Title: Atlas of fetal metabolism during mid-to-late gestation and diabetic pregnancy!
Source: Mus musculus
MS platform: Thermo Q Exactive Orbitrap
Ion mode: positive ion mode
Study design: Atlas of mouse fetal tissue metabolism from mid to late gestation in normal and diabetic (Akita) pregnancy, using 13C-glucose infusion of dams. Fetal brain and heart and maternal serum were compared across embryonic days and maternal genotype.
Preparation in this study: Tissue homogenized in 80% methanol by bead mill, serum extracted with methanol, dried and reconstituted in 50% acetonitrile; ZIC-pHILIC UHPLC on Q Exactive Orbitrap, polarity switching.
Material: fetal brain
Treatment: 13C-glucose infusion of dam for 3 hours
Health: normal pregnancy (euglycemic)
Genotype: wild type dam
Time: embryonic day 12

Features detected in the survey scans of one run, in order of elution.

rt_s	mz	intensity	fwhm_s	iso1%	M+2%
1170	212.1774	4.0e4	48	-	-
1174	212.0143	4.4e4	27	-	-
1174	372.7767	1.2e4	30	-	-
1174	148.0962	7.8e3	221	-	-
1174	778.6072	6.5e3	34	-	-
1174	228.8847	5.5e3	34	-	-
1174	374.7739	4.9e3	20	-	-
1177	254.8640	2.5e4	65	-	-
1177	336.8090	1.7e4	44	-	-
1177	332.7873	1.0e4	41	-	-
1177	418.7541	1.0e4	41	-	-
1177	454.7225	9.5e3	27	-	-
1177	520.6924	7.3e3	30	-	-
1177	387.9614	6.6e3	34	-	-
1177	536.6665	6.4e3	24	-	-
1177	402.7806	6.3e3	31	-	-
1177	200.1638	5.2e3	142	-	-
1177	376.8008	5.2e3	31	-	-
1177	184.1327	4.7e3	118	-	-
1180	250.8423	2.5e4	41	-	-
1180	234.8647	1.9e4	34	-	-
1180	290.8307	1.4e4	37	-	-
1180	292.8290	5.5e3	20	-	-
1183	212.0625	5.0e4	52	-	-
1183	332.8403	1.3e4	31	-	-
1183	438.7486	1.1e4	37	-	-
1183	212.8511	9.3e3	38	-	-
1183	236.8624	7.2e3	30	-	-
1187	238.8902	1.8e4	86	-	-
1187	274.8571	1.5e4	38	-	-
1187	320.8353	1.4e4	45	-	-
1187	356.8023	1.3e4	41	-	-
1187	250.8958	1.0e4	34	-	-
1187	410.8176	9.2e3	34	-	-
1187	422.7743	8.8e3	24	-	-
1187	294.8848	7.5e3	20	-	-
1187	276.8551	6.8e3	27	-	-
1187	468.2417	6.7e3	201	-	-
1187	358.8001	6.3e3	17	-	-
1187	282.8797	6.3e3	27	-	-
1187	496.7318	5.8e3	17	-	-
1187	235.9020	5.3e3	38	-	-
1190	218.8907	3.3e4	28	-	-
1190	194.8762	2.6e4	79	-	-
1190	152.9196	2.6e4	79	-	-
1190	316.8140	1.5e4	34	-	-
1190	220.8889	9.3e3	24	-	-
1190	372.8619	7.6e3	21	-	-
1190	316.8667	7.2e3	21	-	-
1190	154.9174	7.0e3	31	-	-
1190	371.9877	6.2e3	24	-	-
1190	328.8728	6.1e3	21	-	-
1190	212.9110	5.7e3	31	-	-
1190	574.8019	4.2e3	14	-	-
1194	266.8645	2.7e4	28	-	-
1194	234.8690	2.3e4	25	-	-
1194	258.8833	1.7e4	25	-	-
1194	328.8644	1.5e4	25	-	-
1194	300.8401	1.4e4	25	-	-
1194	196.8775	1.1e4	24	-	-
1194	212.1184	9.4e3	24	-	-
1194	235.9560	9.2e3	55	-	-
1194	244.9243	6.9e3	25	-	-
1194	228.0059	6.7e3	35	-	-
1194	175.1184	5.9e3	201	-	-
1194	211.0666	5.5e3	38	-	-
1194	182.9483	4.6e3	21	-	-
1194	492.7650	4.4e3	17	-	-
1197	212.1749	4.4e4	48	-	-
1197	142.0260	3.4e4	45	-	-
1197	272.0318	2.1e4	35	-	-
1197	394.8444	1.5e4	25	-	-
1197	211.9564	1.4e4	41	-	-
1197	234.9217	1.1e4	38	-	-
1197	290.9168	1.1e4	28	-	-
1197	200.9346	9.7e3	31	-	-
1197	350.8465	7.6e3	14	-	-
1197	454.8113	6.8e3	28	-	-
1197	218.0416	6.5e3	38	-	-
1197	322.9011	5.9e3	25	-	-
1197	266.9059	5.4e3	18	-	-
1197	277.1980	5.0e3	121	-	-
1197	306.8572	4.7e3	14	-	-
1197	312.0240	4.4e3	14	-	-
1197	213.1313	4.1e3	14	-	-
1197	150.0262	3.8e3	39	-	-
1197	153.0501	3.8e3	21	-	-
1197	205.1177	3.7e3	49	-	-
1201	184.9194	5.7e4	35	-	-
1201	202.9172	3.0e4	39	14	22
1201	178.9024	2.4e4	39	-	-
1201	136.9458	2.3e4	35	-	-
1201	289.9328	1.9e4	38	-	-
1201	212.0733	1.6e4	42	-	-
1201	312.8986	1.3e4	35	-	-
1201	222.9164	1.2e4	28	-	-
1201	219.9286	1.2e4	39	-	-
1201	356.8882	1.2e4	39	-	-
1201	158.9214	1.0e4	38	-	-
1201	212.9402	7.4e3	31	-	-
1201	278.9111	6.2e3	35	-	-
1201	356.0138	5.4e3	21	-	-
1201	84.0811	5.0e3	170	-	-
1201	152.9232	4.7e3	25	-	-
1201	290.9087	4.4e3	17	-	-
1204	209.0681	8.7e4	73	9	-
1204	218.8949	3.0e4	42	-	-
1204	250.8905	1.4e4	28	-	-
1204	390.8755	1.2e4	39	-	-
1204	212.1385	1.2e4	65	-	-
1204	434.8657	1.1e4	32	-	-
1204	284.8660	1.1e4	35	-	-
1204	367.9097	1.0e4	39	-	-
1204	378.8717	1.0e4	95	-	-
1204	180.9035	9.5e3	32	-	-
1204	312.8904	7.7e3	32	-	-
1204	308.8809	6.6e3	28	-	-
1204	146.1170	5.7e3	132	-	-
1204	313.9323	5.3e3	21	-	-
1204	189.1224	4.4e3	70	-	-
1208	212.0123	5.0e4	80	-	-
1208	242.9093	1.4e4	35	-	-
1208	113.0709	5.2e3	146	-	-
1208	284.2936	3.8e3	25	-	-
1211	212.0096	2.2e4	35	-	-
1211	438.8371	1.0e4	70	-	-
1211	400.8801	5.8e3	163	-	-
1211	271.2255	4.6e3	38	-	-
1211	216.1588	3.8e3	42	-	-
1215	124.0966	2.7e4	869	-	-
1215	257.1514	1.6e4	32	-	-
1215	180.9634	6.0e3	153	-	-
1215	462.1441	4.2e3	83	-	-
1215	253.1463	4.1e3	63	-	-
1219	212.0593	5.5e4	28	-	-
1219	228.9499	1.0e4	167	-	-
1219	185.1531	4.5e3	42	-	-
1219	232.1172	4.1e3	46	-	-
1219	167.1466	3.7e3	28	-	-
1222	212.1109	1.0e4	76	-	-
1222	159.1011	5.4e3	67	-	-
1226	168.9454	4.5e4	173	-	-
1226	142.9476	2.0e4	173	-	-
1229	162.0700	1.4e4	215	-	-
1229	292.9069	6.1e3	87	-	-
1229	250.9323	5.2e3	77	-	-
1229	274.9351	5.1e3	63	-	-
1229	199.0138	4.2e3	32	-	-
1229	91.0541	3.8e3	42	-	-
1233	103.0867	3.7e3	21	-	-
1236	128.9532	9.5e4	183	-	-
1236	234.9170	1.0e4	163	-	-
1236	212.1177	1.0e4	70	-	-
1236	362.8961	9.6e3	156	-	-
1236	262.9370	7.5e3	160	-	-
1236	144.0425	6.5e3	184	-	-
1236	536.8604	4.4e3	111	-	-
1239	218.9477	2.2e4	163	-	-
1239	212.0776	1.1e4	83	-	-
1239	422.8621	9.4e3	170	-	-
1239	102.0130	7.6e3	211	-	-
1239	296.9167	6.2e3	122	-	-
1239	151.0860	5.2e3	111	-	-
1239	82.0141	5.1e3	38	-	-
1239	217.0811	3.9e3	28	-	-
1239	172.1092	3.8e3	18	-	-
1243	418.8913	2.2e4	176	-	-
1243	257.1516	2.0e4	84	-	-
1243	212.1357	1.5e4	35	-	-
1243	164.9295	1.2e4	156	-	-
1243	218.9834	5.6e3	142	-	-
1243	174.1483	4.3e3	143	-	-
1243	421.3198	3.9e3	80	-	-
1247	212.1308	3.9e4	10	-	-
1247	406.8857	8.2e3	156	-	-
1247	206.9430	8.0e3	156	-	-
1247	450.0086	7.1e3	156	-	-
1247	306.9272	6.5e3	149	-	-
1247	213.0638	4.7e3	94	-	-
1247	299.9548	4.2e3	56	-	-
1247	141.1017	4.1e3	39	-	-
1247	112.0505	3.6e3	31	-	-
1250	140.9710	2.5e4	163	-	-
1250	145.0183	2.3e4	279	-	-
1250	212.0513	1.6e4	45	-	-
1250	275.9769	4.9e3	146	-	-
1250	458.8834	4.5e3	149	-	-
1250	161.9982	4.4e3	35	-	-
1250	226.1066	4.4e3	42	-	-
1253	198.9609	7.8e3	153	-	-
1253	116.1069	4.5e3	60	-	-
1253	275.9556	4.4e3	111	-	-
1253	104.0987	4.0e3	52	-	-
1257	212.1770	5.9e4	56	-	-
1257	195.9822	3.6e4	167	-	-
1257	240.0471	7.2e3	156	-	-
1257	384.9036	7.1e3	153	-	-
1257	171.1718	5.4e3	143	-	-
1257	284.2935	4.7e3	24	-	-
1260	198.0003	3.3e4	170	-	-
